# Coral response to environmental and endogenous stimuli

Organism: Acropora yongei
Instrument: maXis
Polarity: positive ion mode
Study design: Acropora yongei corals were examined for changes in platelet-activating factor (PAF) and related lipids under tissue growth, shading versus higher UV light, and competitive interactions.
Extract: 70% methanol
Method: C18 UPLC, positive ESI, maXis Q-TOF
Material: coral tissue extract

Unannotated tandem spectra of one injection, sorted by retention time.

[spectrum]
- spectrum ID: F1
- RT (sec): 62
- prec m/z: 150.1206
# MZ	RelativeIntensity
106.0653	23
107.0848	15
116.9334	12
120.0798	24
122.0954	10
134.0969	41
135.1031	100
136.1057	16
148.1175	8

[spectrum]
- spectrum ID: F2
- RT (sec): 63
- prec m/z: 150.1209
# MZ	RelativeIntensity
116.9305	18
118.9869	17
120.0806	28
121.0757	14
122.0169	16
130.9345	13
134.0952	75
134.9408	12
134.9871	5
135.1044	100
136.1085	14
137.0505	4
147.1770	5

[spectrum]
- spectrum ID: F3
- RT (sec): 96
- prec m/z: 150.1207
# MZ	RelativeIntensity
106.0701	15
119.0738	26
120.0780	22
121.0911	12
128.9632	7
134.0977	81
134.9340	5
135.1039	100
136.1040	11
136.1225	12
137.0273	6
148.1105	16

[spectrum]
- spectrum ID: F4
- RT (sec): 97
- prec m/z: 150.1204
# MZ	RelativeIntensity
92.0548	9
107.0829	10
119.0715	7
120.0820	21
122.0235	9
132.0871	11
134.0968	32
134.9431	8
135.1034	100
136.1050	17

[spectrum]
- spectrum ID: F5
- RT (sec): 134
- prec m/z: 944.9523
# MZ	RelativeIntensity
158.1322	68
644.0410	100
706.7036	79
944.9484	85

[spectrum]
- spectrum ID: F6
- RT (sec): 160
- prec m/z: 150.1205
# MZ	RelativeIntensity
91.0533	6
93.0486	10
106.0680	18
115.0475	5
115.9565	9
116.9315	10
117.9300	10
119.0673	9
120.0787	25
121.0824	7
128.9632	10
133.0863	9
134.0963	54
135.1036	100
136.1075	25
148.1081	7

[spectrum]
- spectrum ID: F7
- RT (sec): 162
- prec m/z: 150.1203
# MZ	RelativeIntensity
93.0697	9
95.0713	7
96.0771	12
118.0688	14
120.0812	9
134.0952	72
135.1045	100
135.1675	3
136.1066	27
137.1158	11
148.0911	6

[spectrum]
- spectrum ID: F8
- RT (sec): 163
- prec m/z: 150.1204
# MZ	RelativeIntensity
87.8815	5
88.9631	11
94.0610	7
94.0803	11
98.9819	9
104.0059	9
106.0633	14
107.0767	8
115.9628	11
119.0803	8
120.0802	31
121.0866	4
122.0946	12
134.0941	33
135.1029	100
136.1068	22
136.1689	6
136.8176	5
137.0784	9
137.1064	11
150.1229	20

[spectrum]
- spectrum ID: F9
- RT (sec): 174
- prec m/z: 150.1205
# MZ	RelativeIntensity
93.0715	3
94.0655	8
96.0751	3
103.0521	4
105.0593	4
106.0064	5
106.0646	6
106.0792	3
107.0737	6
108.0778	3
117.0604	5
120.0805	28
121.0800	5
122.0542	3
122.0894	4
134.0954	66
134.9455	4
135.1034	100
136.0759	2
136.1079	23
136.1409	3
136.1804	2
137.0830	3
137.1139	7
137.1483	3
145.9770	3
148.1118	4

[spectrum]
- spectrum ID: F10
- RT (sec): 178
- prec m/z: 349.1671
# MZ	RelativeIntensity
117.0089	64
180.0986	27
189.9132	83
195.0292	84
207.0975	65
229.9275	75
253.1018	67
255.0445	76
258.7498	43
271.7200	62
276.2727	75
286.8819	51
296.0588	57
310.8368	67
313.0970	97
331.1765	100
347.1741	83

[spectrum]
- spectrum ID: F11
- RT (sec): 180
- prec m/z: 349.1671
# MZ	RelativeIntensity
86.9661	42
101.9502	81
149.0252	68
167.0360	42
171.0310	82
171.1247	64
182.8710	79
192.9947	59
196.0451	36
197.1166	77
227.8952	97
231.0940	81
238.8609	68
248.9179	73
251.0923	38
265.0432	51
265.1436	73
270.9171	58
278.9189	100
282.0921	52
284.8128	66
285.9222	78
294.1514	37
312.0944	47
312.8578	67
314.9311	32
335.8289	59
346.6851	23

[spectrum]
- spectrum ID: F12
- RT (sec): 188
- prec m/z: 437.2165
# MZ	RelativeIntensity
101.9520	89
166.9379	75
197.0715	61
216.9229	84
221.1170	69
223.1161	58
236.0513	56
236.9970	98
254.9762	66
283.0919	64
305.1052	77
317.9290	84
328.1625	77
347.0699	100
356.8706	95
403.2041	81
407.1781	69
417.1455	73
421.0894	61
433.3267	47

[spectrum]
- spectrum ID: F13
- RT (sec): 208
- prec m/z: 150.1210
# MZ	RelativeIntensity
80.9118	2
90.1232	5
91.0514	5
93.0658	6
106.0659	5
107.0742	6
117.0649	3
118.0661	4
119.0755	4
120.0781	10
120.1185	2
121.0876	9
122.0983	5
134.0959	44
134.1306	4
135.0519	4
135.1034	100
135.9716	4
136.1091	13
137.9981	5
138.0869	4
148.1116	7

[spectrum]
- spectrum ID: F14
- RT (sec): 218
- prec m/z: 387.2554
# MZ	RelativeIntensity
89.9742	12
89.9874	8
97.9887	14
145.0172	15
178.1158	14
179.9093	11
180.1309	9
204.9867	8
205.0779	9
205.1304	100
205.8138	4
206.1322	13
207.7771	5
209.0873	9
213.8916	8
222.8908	7
225.0352	13
231.8996	12
237.0896	11
247.0846	8
247.1253	11
258.8750	7
262.8544	7
269.9191	10
308.8649	11
316.9051	6
318.3736	11
343.0007	9

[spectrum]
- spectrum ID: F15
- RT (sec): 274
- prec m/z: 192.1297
# MZ	RelativeIntensity
91.0544	33
91.0799	10
105.9552	11
107.0500	12
114.9493	10
118.0640	14
119.0496	100
120.0531	11
135.1074	9
148.1081	9

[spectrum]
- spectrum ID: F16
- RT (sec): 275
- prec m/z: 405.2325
# MZ	RelativeIntensity
107.0872	17
160.9907	18
166.0960	14
173.0462	11
195.1184	12
211.0892	11
214.1189	100
215.1207	37
223.1612	12
224.9038	17
233.1347	15
241.0745	13
242.9259	13
248.9086	11
249.1033	12
250.0969	13
267.9315	13
289.9647	10
292.8899	14
295.1935	19
304.0188	10
356.8452	12
357.2363	10
359.2440	13
390.7506	12
403.1611	11
403.1891	12
405.2297	15

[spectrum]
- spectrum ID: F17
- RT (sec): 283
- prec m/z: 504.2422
# MZ	RelativeIntensity
95.0849	42
107.9662	46
121.0627	40
139.9972	56
157.0854	38
206.9944	39
214.9113	40
221.0581	44
233.0768	42
237.1138	50
247.0280	56
302.8641	48
317.1067	44
329.1877	37
335.1871	44
343.0703	36
367.8535	44
370.2201	46
372.2063	40
385.0823	44
390.3136	50
435.3140	44
446.1643	43
476.1843	52
486.2526	100
488.3047	56
497.7686	43
502.4528	65

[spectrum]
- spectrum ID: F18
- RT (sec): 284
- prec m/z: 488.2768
# MZ	RelativeIntensity
136.0694	35
153.0930	36
159.1179	35
160.9655	36
193.0889	25
206.0623	39
292.1480	22
309.1169	29
309.8626	25
310.0168	23
318.8639	22
319.3972	34
330.9852	25
332.8125	26
347.3952	47
360.3918	35
367.1063	23
373.8635	31
381.1524	36
403.9129	27
413.2606	47
414.2715	32
425.1763	30
452.2516	36
470.2879	100
470.3704	28
471.2815	29
486.2391	22

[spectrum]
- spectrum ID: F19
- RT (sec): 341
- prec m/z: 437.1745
# MZ	RelativeIntensity
119.0849	65
173.0882	52
181.0804	71
186.9085	55
205.0807	74
207.1035	55
208.1330	95
209.9371	94
211.0921	52
213.1617	66
219.9590	74
232.1391	74
233.1104	83
236.9272	100
251.2155	57
257.0690	68
260.9155	66
277.1404	78
278.9191	52
303.1208	82
318.2173	63
339.8712	65
374.2060	72
391.9357	92
392.2273	83
393.2172	71
413.2050	55
435.2689	63

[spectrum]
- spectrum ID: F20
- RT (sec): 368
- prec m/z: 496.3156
# MZ	RelativeIntensity
124.9996	24
146.9841	9
164.9309	9
165.1610	11
184.0725	100
185.0774	12
186.0821	15
192.1191	9
194.9903	11
200.9490	9
217.1197	10
220.9338	9
226.9497	13
250.0211	11
262.9863	11
271.1299	12
282.1487	11
295.1213	10
313.2661	14
324.3203	9
333.2333	13
334.3168	11
357.2284	11
363.1621	10
385.1877	12
407.1505	11
437.1845	9
479.3075	11

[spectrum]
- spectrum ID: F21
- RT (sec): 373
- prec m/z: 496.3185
# MZ	RelativeIntensity
100.0600	6
104.1068	74
105.1109	5
125.0039	7
163.0118	6
184.0733	100
185.0772	9
205.1487	7
207.1317	8
209.1300	6
249.1845	6
255.0494	8
258.1074	13
265.0655	6
291.8889	8
305.1749	7
313.2729	11
314.2740	8
316.9789	5
372.8974	6
378.8935	5
385.1564	6
453.2118	5
478.3276	38
479.2243	6
479.3318	8
480.3209	6
494.3241	6

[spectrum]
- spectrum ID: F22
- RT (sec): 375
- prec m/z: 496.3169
# MZ	RelativeIntensity
104.1068	24
125.0010	6
166.0611	5
170.1520	6
183.0240	4
184.0729	100
185.0726	4
197.0855	5
226.9494	4
238.0798	5
253.1838	5
258.1113	7
266.9381	4
313.2733	6
314.2748	4
315.2731	4
320.2646	4
330.8539	4
361.2451	5
369.2399	4
378.8778	4
383.3302	4
383.9032	5
419.2520	4
438.2873	4
478.3363	7
494.3504	4
494.7398	4

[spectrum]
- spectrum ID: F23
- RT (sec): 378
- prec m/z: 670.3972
# MZ	RelativeIntensity
107.9662	20
112.0384	15
139.0780	17
184.0728	100
226.9407	16
235.1290	23
253.0986	16
261.9159	15
294.9265	13
320.2580	17
328.8843	16
393.1496	18
398.8922	12
399.8428	15
407.1665	17
413.1397	19
429.3139	12
453.9411	16
456.8759	17
463.2190	17
468.8342	13
482.3797	14
488.1931	15
490.8483	16
495.3338	14
509.7978	19
570.8661	12
573.4367	13

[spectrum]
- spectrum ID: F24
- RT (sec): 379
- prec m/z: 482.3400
# MZ	RelativeIntensity
104.1068	100
105.1105	4
124.9975	19
159.1125	5
166.0631	8
184.0728	60
185.0737	4
209.9082	5
214.9290	7
216.9879	4
255.0912	5
265.8831	4
277.1867	5
279.0121	5
288.8509	5
309.1027	4
309.3057	4
310.3145	6
329.0580	4
352.1613	5
370.1477	4
388.1898	4
405.2686	4
415.2302	4
419.2751	6
423.2823	4
457.8340	4
466.3431	5

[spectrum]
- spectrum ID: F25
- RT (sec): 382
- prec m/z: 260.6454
# MZ	RelativeIntensity
104.1064	100
112.9905	48
135.9184	45
138.1034	50
140.1103	54
151.0607	56
160.9199	59
161.0241	55
162.9485	42
166.9408	40
178.0481	59
180.9678	46
181.9704	46
184.0764	89
192.9476	53
194.9515	47
195.0349	40
199.9741	47
210.9676	50
222.0120	46
222.1840	57
226.0167	35
226.1171	67
228.9716	46
230.2869	68
234.0349	37
236.9913	32
255.0529	40

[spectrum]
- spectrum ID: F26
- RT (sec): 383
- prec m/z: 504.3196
# MZ	RelativeIntensity
104.1061	26
105.1089	10
137.1018	5
146.9828	7
147.0057	5
177.0853	5
184.0731	4
197.0466	5
226.9526	4
233.1131	4
263.2316	4
289.1414	4
304.9109	4
305.2341	5
311.8691	5
324.8688	5
334.2039	4
369.1451	3
381.2294	4
401.2567	6
445.2696	100
445.3574	3
445.8153	4
446.2733	24
448.3992	4
448.5298	4
453.7588	4
461.3319	5

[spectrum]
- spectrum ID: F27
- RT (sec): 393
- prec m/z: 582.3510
# MZ	RelativeIntensity
104.1094	10
124.9995	9
180.8871	10
184.0718	100
185.0749	10
186.1171	8
197.1134	11
226.9493	9
247.0901	8
266.8990	7
278.8917	9
282.8976	7
283.1085	7
291.2361	10
300.9133	8
304.9104	7
319.1436	8
327.0961	9
335.2630	8
350.2619	10
394.2191	8
453.2072	7
464.3455	9
494.8946	8
503.8292	9
515.7908	7
543.1505	8
580.3574	8

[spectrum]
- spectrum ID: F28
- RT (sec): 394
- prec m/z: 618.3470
# MZ	RelativeIntensity
146.9815	13
184.0729	12
193.0828	13
195.0012	14
216.9229	10
226.9494	15
240.0831	10
275.8888	11
289.1589	19
290.1505	9
291.1853	10
292.8960	12
349.1642	15
408.8907	10
421.2242	10
435.3025	14
436.3087	20
436.3853	11
443.1338	14
485.8297	11
499.3276	12
529.8840	10
559.3018	100
559.3781	10
560.3038	49
561.2932	10
562.3101	10
616.4377	10

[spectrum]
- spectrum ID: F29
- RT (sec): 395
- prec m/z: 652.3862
# MZ	RelativeIntensity
170.0223	16
174.9385	11
181.1067	13
184.0730	100
185.0771	13
220.0736	9
233.1494	10
244.9706	11
319.1153	10
321.1695	10
324.1765	10
324.2159	16
327.0818	11
365.2810	13
393.0268	10
398.8600	9
399.0229	13
421.1752	9
430.7909	9
451.2182	16
462.3065	12
467.3439	13
558.8185	9
559.7928	10
597.1085	11
649.4294	9
650.4031	10
650.4399	11

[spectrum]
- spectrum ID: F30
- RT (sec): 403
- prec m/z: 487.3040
# MZ	RelativeIntensity
132.9832	27
155.9924	37
175.0943	39
189.1654	34
200.9520	28
211.0892	46
220.9311	37
221.1146	35
226.0753	26
234.9493	31
288.1545	28
288.8813	29
289.1519	33
311.1389	28
315.8077	27
346.7890	32
347.2153	28
379.2536	28
379.7974	28
384.1654	31
403.1771	34
419.1771	27
429.1783	30
431.2340	34
437.1683	32
443.2521	24
483.0230	30
485.2914	100

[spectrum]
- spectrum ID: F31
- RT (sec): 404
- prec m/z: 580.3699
# MZ	RelativeIntensity
98.9821	15
125.0031	13
132.9856	28
165.1254	13
184.0747	100
197.1084	17
220.9312	18
223.0989	11
255.9726	12
263.8977	19
264.2631	14
277.1074	11
296.1929	13
308.9210	14
327.9328	13
348.1173	13
361.9653	12
375.1037	15
391.2309	11
397.3601	11
414.9060	12
415.2466	11
417.2524	10
418.8231	12
482.3675	11
513.3187	11
542.3594	13
565.2651	15

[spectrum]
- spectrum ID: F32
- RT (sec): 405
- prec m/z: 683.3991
# MZ	RelativeIntensity
160.9656	69
184.0729	51
193.0889	89
226.9459	82
245.1302	85
262.9222	63
274.1239	83
301.1387	49
326.8957	25
332.9542	48
335.1330	89
345.9114	62
347.8871	86
365.1490	82
365.2289	62
403.2772	59
429.2115	55
492.8088	69
506.8283	44
552.8239	58
563.9033	100
579.3433	56
593.1534	77
597.2854	46
613.7594	42
647.3898	54
651.7977	52
681.4548	38

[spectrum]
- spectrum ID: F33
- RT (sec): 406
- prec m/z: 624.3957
# MZ	RelativeIntensity
170.0591	12
183.2266	11
184.0721	100
184.1085	14
185.0787	24
185.9846	10
205.0836	11
221.9292	10
243.9290	12
270.3215	10
303.1521	10
304.9323	13
305.9166	16
312.2072	11
331.2206	10
334.9180	12
347.1933	16
351.1986	12
374.8840	10
397.3284	11
403.1293	10
420.2743	10
439.2057	12
473.2797	9
485.2522	10
520.7719	12
587.3368	13
624.3907	10

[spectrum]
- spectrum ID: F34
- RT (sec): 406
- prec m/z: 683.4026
# MZ	RelativeIntensity
153.0880	58
167.0619	44
184.0702	57
186.0769	74
200.9486	43
226.9547	100
243.2022	42
270.3280	51
299.1252	45
363.2272	43
393.1463	48
397.1261	41
404.3290	41
463.8582	38
487.2797	57
493.3568	40
503.3842	40
511.8047	44
525.2322	43
551.1733	40
557.3298	43
557.8044	45
568.8337	46
607.4254	44
608.7603	37
634.7573	40
646.3977	43
677.3619	39

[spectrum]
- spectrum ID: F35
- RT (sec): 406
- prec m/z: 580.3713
# MZ	RelativeIntensity
119.0567	7
138.1340	9
158.9670	7
184.0726	100
185.0684	10
200.9521	6
226.9440	7
230.8976	7
249.0061	7
255.9153	7
270.3018	8
288.9186	8
289.1602	7
301.1406	39
301.1974	7
302.1453	15
306.8920	6
328.9246	9
363.2917	7
375.1037	6
389.8622	6
396.8208	8
404.1489	6
448.8300	7
482.3718	7
543.2868	6
557.3768	6
578.3648	7

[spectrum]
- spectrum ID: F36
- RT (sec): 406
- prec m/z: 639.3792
# MZ	RelativeIntensity
123.1189	86
184.0674	61
193.0419	59
200.9465	76
270.3182	61
288.9186	63
296.8989	90
301.1456	54
305.1791	100
306.2056	51
316.1652	83
319.1021	53
343.0635	61
348.9978	97
358.1587	61
360.1841	70
361.1970	64
411.2575	56
417.2321	79
466.2961	70
550.8089	57
569.1185	90
578.3043	84
596.3179	53
597.3291	79
609.8066	51
629.2488	74
637.3271	84

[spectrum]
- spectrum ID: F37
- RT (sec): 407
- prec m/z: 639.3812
# MZ	RelativeIntensity
104.1076	52
135.0105	72
184.0722	47
220.9341	64
226.9470	42
255.1008	58
262.9254	50
311.2128	57
312.9003	43
339.0426	39
344.2292	40
347.3119	50
350.2965	42
363.2613	41
365.2478	53
372.8982	38
382.0426	62
385.1999	59
492.3007	52
500.3390	49
502.8529	57
505.0465	51
561.3870	58
575.8325	46
583.3643	52
601.3290	43
637.3521	50
637.4324	100

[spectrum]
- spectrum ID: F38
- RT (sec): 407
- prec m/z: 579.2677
# MZ	RelativeIntensity
107.9644	13
123.0416	16
124.9986	16
125.0253	12
184.0719	100
220.9282	12
251.1335	16
274.1831	12
277.1769	16
288.9321	18
290.7041	13
297.2350	14
301.0730	13
301.1399	47
302.1389	35
308.2357	16
313.0552	13
319.1588	12
331.1589	18
333.2083	11
361.2386	17
375.1036	14
417.2808	15
422.3289	11
432.8185	12
521.3805	22
533.3177	12
560.3595	13

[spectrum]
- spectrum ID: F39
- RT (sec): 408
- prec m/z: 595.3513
# MZ	RelativeIntensity
107.0440	92
123.0394	79
135.0036	59
160.0603	89
184.0707	79
225.0263	58
266.1429	85
274.0843	100
281.9519	83
288.9118	83
295.9018	67
301.1440	62
302.1361	85
328.1310	89
350.8592	65
352.1764	62
379.2392	94
392.7793	97
411.8469	61
413.2253	80
423.2497	97
448.1639	64
464.1196	74
491.2856	71
532.8077	67
558.8247	67
592.4022	59
593.4150	70

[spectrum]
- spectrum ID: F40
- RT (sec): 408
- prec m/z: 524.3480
# MZ	RelativeIntensity
95.0869	6
104.1064	40
124.9993	7
155.0122	7
155.1830	6
184.0720	100
185.0735	6
186.0740	12
214.8792	7
242.0394	7
258.1059	6
262.0448	6
264.0558	6
270.3178	7
279.1149	7
301.1326	6
311.2861	6
341.3029	19
342.3106	10
381.1868	6
406.7652	7
408.1954	6
455.3289	7
462.3115	6
503.3344	6
506.3638	11
507.3659	7
518.4982	6

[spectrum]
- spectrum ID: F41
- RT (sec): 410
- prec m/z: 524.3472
# MZ	RelativeIntensity
104.1061	23
105.1108	12
173.0248	13
174.0184	10
181.0290	10
184.0730	100
185.0723	21
193.0828	11
221.2265	10
245.1108	10
249.1561	11
258.1031	15
291.9499	13
302.1817	11
305.1747	12
308.3047	10
341.2990	21
342.2983	12
347.2404	9
367.1395	12
402.8405	9
497.2928	12
506.3601	18
507.3645	10
510.2330	12
521.2563	12
521.3211	13
521.4153	13

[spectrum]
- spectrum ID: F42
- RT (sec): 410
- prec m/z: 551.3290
# MZ	RelativeIntensity
161.0585	98
184.0760	72
193.0772	83
220.9365	83
242.9439	91
259.9481	69
263.1215	64
270.3141	75
277.1827	78
287.1614	75
295.1619	70
300.9237	69
301.1378	69
304.9035	72
309.2419	77
332.8841	77
335.2231	66
410.0907	73
416.1786	92
439.2419	83
441.3215	80
465.2466	72
475.2980	84
480.2614	70
506.2847	67
507.3138	84
508.6743	100
514.3366	84

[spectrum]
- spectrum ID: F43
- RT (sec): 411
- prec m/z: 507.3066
# MZ	RelativeIntensity
153.0480	85
170.0532	100
200.9512	67
210.9698	79
220.9332	34
249.1118	92
270.3268	90
296.8942	80
308.8392	93
354.2096	75
371.1664	48
392.3834	57
406.8443	62
412.8636	48
417.2588	46
422.7772	84
423.2684	71
433.1852	100
443.2044	57
446.2556	59
447.1725	77
450.8541	72
451.2556	67
452.3131	56
460.2628	64
466.2038	39
477.2214	38
483.3187	57

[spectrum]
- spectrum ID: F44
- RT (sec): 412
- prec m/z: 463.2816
# MZ	RelativeIntensity
122.0321	76
156.0764	65
157.1698	50
168.9753	81
191.1103	65
208.8563	71
232.9303	74
233.0943	66
256.8989	78
258.0773	47
265.2659	100
267.2630	57
277.1426	57
292.8684	87
292.9024	63
299.1859	68
301.0338	88
301.1305	60
331.9113	74
337.1588	75
345.1404	66
349.2046	78
364.9953	75
391.2213	84
392.2218	76
393.2038	75
456.3091	47
461.2111	49

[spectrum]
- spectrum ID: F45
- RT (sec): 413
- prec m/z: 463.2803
# MZ	RelativeIntensity
137.0664	100
163.0748	72
170.0841	58
172.1225	62
181.0473	67
194.9340	58
215.1847	63
248.0885	53
276.1955	53
285.0601	70
302.8559	93
313.0993	63
319.2034	46
332.0741	59
338.1639	62
348.1747	50
361.8762	49
365.0671	62
371.9975	53
377.1743	71
377.2052	43
377.2438	53
378.2689	58
405.2917	89
423.2720	57
437.9571	45
445.2508	50
458.1809	61

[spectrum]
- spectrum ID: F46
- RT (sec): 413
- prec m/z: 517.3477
# MZ	RelativeIntensity
158.9602	100
185.0132	66
186.0080	50
192.9579	56
205.1480	73
220.9359	58
226.9428	61
239.1459	75
291.1540	55
298.8964	55
329.2585	63
335.9112	70
346.8614	58
352.9742	81
353.1237	77
357.2082	66
361.2291	52
391.1933	77
402.8514	75
417.2948	95
422.3430	73
435.2582	56
451.3311	66
457.2783	69
457.3549	50
501.3652	59
508.3679	77
515.2249	67

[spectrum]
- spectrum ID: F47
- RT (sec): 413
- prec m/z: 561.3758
# MZ	RelativeIntensity
181.0848	93
241.9083	74
262.9175	71
271.1681	66
276.8905	69
288.9265	79
294.2115	64
298.9170	78
301.1474	88
305.1878	69
319.1607	86
319.2283	62
339.2313	55
345.2250	88
349.1335	100
367.0890	69
372.2125	69
377.3095	85
384.9635	66
404.2067	67
445.2676	97
485.3021	57
502.3861	60
504.1541	90
508.3679	72
530.2812	78
532.2812	67
545.3732	67

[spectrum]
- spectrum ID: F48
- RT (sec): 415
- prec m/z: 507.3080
# MZ	RelativeIntensity
104.1085	100
125.0026	20
181.0235	18
184.0721	51
192.9443	19
220.9303	32
251.1515	15
253.0981	16
261.0657	14
265.2724	19
284.9329	20
288.9272	20
289.1577	19
289.2525	21
295.1924	14
306.8524	16
313.1632	17
333.3960	14
335.1753	15
344.8670	15
346.9101	15
413.9077	17
446.2809	14
447.2905	13
461.2069	13
489.3007	19
503.1098	15
505.3174	14

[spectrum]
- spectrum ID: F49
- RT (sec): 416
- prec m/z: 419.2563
# MZ	RelativeIntensity
142.0651	69
177.1700	59
190.9182	61
222.1304	61
259.1404	66
261.0501	39
261.1819	60
265.0493	47
265.0947	91
268.0972	71
293.1313	53
304.6988	100
306.0726	71
313.8615	63
316.9187	70
320.2471	66
344.0956	31
345.2410	44
354.8961	26
357.9244	47
359.2548	53
376.2794	54
408.9956	46
411.3899	39
417.2353	66
417.3044	73

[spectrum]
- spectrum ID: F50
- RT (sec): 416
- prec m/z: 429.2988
# MZ	RelativeIntensity
135.1190	52
151.0067	44
153.0532	54
153.0951	69
158.9591	50
168.9317	34
210.9761	37
215.0717	53
247.9139	24
262.8829	49
301.1450	40
308.8818	55
311.2920	100
312.2949	46
318.9130	34
359.1605	33
360.0700	47
385.3086	62
387.3387	49
424.8923	31

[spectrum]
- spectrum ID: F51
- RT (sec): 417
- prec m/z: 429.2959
# MZ	RelativeIntensity
97.1022	94
109.0963	68
123.0813	84
136.9297	76
149.0326	75
149.0496	78
155.0667	57
175.0706	72
181.0858	75
196.9408	62
201.0875	82
225.0412	84
227.9525	82
236.9027	68
251.0641	69
292.0357	75
294.0731	65
305.1964	84
311.2959	100
311.3357	63
312.2880	69
319.9486	76
361.2802	34
363.2840	66
368.9809	43
372.1415	57
404.1808	54
427.2881	51
